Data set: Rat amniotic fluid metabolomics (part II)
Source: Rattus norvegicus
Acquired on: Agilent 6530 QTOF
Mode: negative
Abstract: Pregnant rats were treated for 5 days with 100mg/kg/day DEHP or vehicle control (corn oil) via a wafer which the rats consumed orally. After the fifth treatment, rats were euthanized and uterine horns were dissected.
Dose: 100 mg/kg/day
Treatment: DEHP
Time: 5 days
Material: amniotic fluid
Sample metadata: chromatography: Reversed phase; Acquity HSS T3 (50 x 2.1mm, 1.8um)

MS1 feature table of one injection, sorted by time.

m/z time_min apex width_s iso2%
232.916 23.95 1.4e3 13 -
233.862 23.95 1.3e3 9 -
814.516 23.96 1.1e3 4 -
508.875 23.97 1.6e3 48 -
271.835 23.97 1.1e3 48 -
279.866 23.97 9.7e2 3 -
217.864 23.97 9.3e2 2 -
125.874 23.98 1.4e3 43 -
191.862 23.99 1.6e3 26 -
135.901 23.99 1.4e3 25 -
898.563 23.99 1.4e3 2 -
189.870 23.99 9.9e2 8 -
892.530 23.99 9.7e2 5 -
215.868 24.00 1.5e3 3 -
801.550 24.00 1.4e3 7 -
197.807 24.00 1.0e3 6 -
570.466 24.00 3.1e3 4 42
580.493 24.01 1.3e3 4 -
376.923 24.01 1.2e3 10 -
219.955 24.01 1.0e3 4 -
425.363 24.01 1.0e3 4 -
248.962 24.02 2.3e3 82 -
820.567 24.02 1.6e3 5 -
805.525 24.03 4.0e3 5 45
159.947 24.03 3.2e3 12 -
218.954 24.03 3.0e3 9 -
951.527 24.03 2.0e3 5 27
873.510 24.03 2.0e3 4 -
935.480 24.03 1.7e3 5 -
867.499 24.03 1.6e3 6 -
456.218 24.03 1.6e3 5 -
895.495 24.03 1.0e3 4 67
215.956 24.03 1.0e3 6 -
384.163 24.03 9.7e2 8 -
833.512 24.04 3.0e3 5 22
788.976 24.04 1.0e3 8 -
215.958 24.04 9.6e2 7 -
746.578 24.05 5.1e3 3 -
884.538 24.05 2.9e3 5 -
428.187 24.05 2.7e3 6 -
403.162 24.05 1.8e3 7 44
489.214 24.05 1.3e3 42 -
819.499 24.05 9.4e2 3 -
363.945 24.05 9.4e2 9 -
736.548 24.05 4.1e3 3 -
832.521 24.05 1.5e3 4 -
942.534 24.05 1.1e3 5 -
102.938 24.06 3.3e3 7 -
182.899 24.06 2.8e3 38 -
348.954 24.06 1.7e3 8 -
864.533 24.06 1.0e3 3 -
344.093 24.06 9.8e2 10 -
774.529 24.07 1.3e3 5 -
132.869 24.08 3.8e3 151 -
174.868 24.08 1.4e3 19 -
352.918 24.09 2.1e3 20 -
812.543 24.09 1.3e3 4 -
393.158 24.09 1.1e3 10 -
588.475 24.10 2.3e3 3 46
131.046 24.10 1.9e3 5 -
762.513 24.10 1.5e3 4 -
177.846 24.10 9.9e2 11 -
481.330 24.10 3.8e3 9 48
187.876 24.10 1.2e3 6 -
189.870 24.10 1.0e3 15 -
598.503 24.10 1.0e3 4 -
269.840 24.10 9.8e2 8 -
162.932 24.10 9.4e2 12 -
818.518 24.11 4.6e3 4 20
740.502 24.11 4.5e3 3 47
339.326 24.11 3.4e3 4 -
880.489 24.11 2.0e3 4 -
886.510 24.11 1.9e3 5 -
808.493 24.11 1.6e3 4 51
918.546 24.11 1.2e3 4 -
840.533 24.11 1.1e3 5 -
217.866 24.11 1.0e3 28 -
169.834 24.11 9.7e2 12 -
198.931 24.11 9.5e2 4 -
130.877 24.12 2.0e3 17 -
948.477 24.12 1.8e3 5 31
193.857 24.13 1.7e3 12 -
199.805 24.13 1.0e3 16 -
271.835 24.13 9.5e2 9 -
102.934 24.14 3.3e3 4 -
800.543 24.14 3.1e3 5 -
209.834 24.14 1.5e3 17 -
233.860 24.14 1.2e3 12 -
179.842 24.14 1.1e3 13 -
788.538 24.14 9.5e2 6 -
134.892 24.15 5.1e3 12 -
102.953 24.15 2.1e3 4 -
446.904 24.15 9.7e2 12 -
544.173 24.16 1.6e3 5 82
165.895 24.16 1.5e3 16 -
841.566 24.16 1.4e3 4 -
482.877 24.16 1.1e3 8 -
773.581 24.17 5.1e3 5 14
554.201 24.17 1.6e3 4 -
544.181 24.17 1.2e3 5 -
